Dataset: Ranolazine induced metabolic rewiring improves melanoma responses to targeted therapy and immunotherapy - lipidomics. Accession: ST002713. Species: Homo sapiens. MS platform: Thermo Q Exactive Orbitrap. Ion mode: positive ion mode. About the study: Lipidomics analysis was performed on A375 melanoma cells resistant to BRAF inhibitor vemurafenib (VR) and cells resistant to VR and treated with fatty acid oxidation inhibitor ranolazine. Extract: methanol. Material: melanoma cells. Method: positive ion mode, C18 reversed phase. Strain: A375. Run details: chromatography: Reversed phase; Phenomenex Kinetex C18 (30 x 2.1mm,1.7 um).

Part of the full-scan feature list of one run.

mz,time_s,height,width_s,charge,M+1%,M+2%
798.5281,150,1.5e5,8,-,-,-
132.1436,150,6.5e4,18,-,-,-
432.2960,150,5.6e4,14,-,-,-
388.2696,150,5.3e4,13,-,-,-
702.5080,151,2.9e5,8,-,-,-
690.5065,151,2.4e5,5,1,39,-
784.5123,151,2.1e5,10,1,52,-
817.2578,151,1.3e5,8,-,-,-
776.5795,151,1.2e5,13,-,-,-
519.3278,151,9.9e4,51,-,-,-
487.3021,151,6.5e4,48,-,-,-
651.5350,153,3.8e5,10,1,43,-
519.3681,153,3.5e5,9,-,-,-
726.5319,153,3.3e5,8,-,-,-
771.5137,153,2.4e5,5,-,-,-
671.4722,153,2.3e5,5,-,-,-
776.2314,153,1.8e5,5,1,67,-
647.3921,153,1.5e5,8,-,-,-
413.3260,153,1.4e5,8,-,-,-
433.3312,153,9.8e4,9,-,-,-
533.3441,153,9.6e4,49,-,-,-
561.3397,153,7.6e4,47,-,-,-
624.2363,153,6.7e4,19,-,-,-
432.2593,153,6.3e4,42,-,-,-
607.3809,153,6.1e4,43,-,-,-
507.4779,153,5.9e4,9,-,-,-
301.1647,153,5.8e4,17,-,-,-
163.1119,153,5.8e4,44,-,-,-
716.5232,154,3.4e5,8,-,-,-
913.5791,154,2.1e5,6,1,49,-
663.3656,154,2.0e5,8,-,-,-
491.2970,154,1.6e5,51,-,-,-
821.6361,154,1.4e5,8,-,-,-
726.5045,154,1.2e5,17,-,-,-
535.3236,154,1.0e5,49,-,-,-
269.1748,154,7.7e4,63,-,-,-
605.3656,154,7.3e4,46,-,-,-
515.3333,154,6.1e4,48,-,-,-
460.2910,154,5.8e4,8,-,-,-
457.2922,154,4.9e4,11,-,-,-
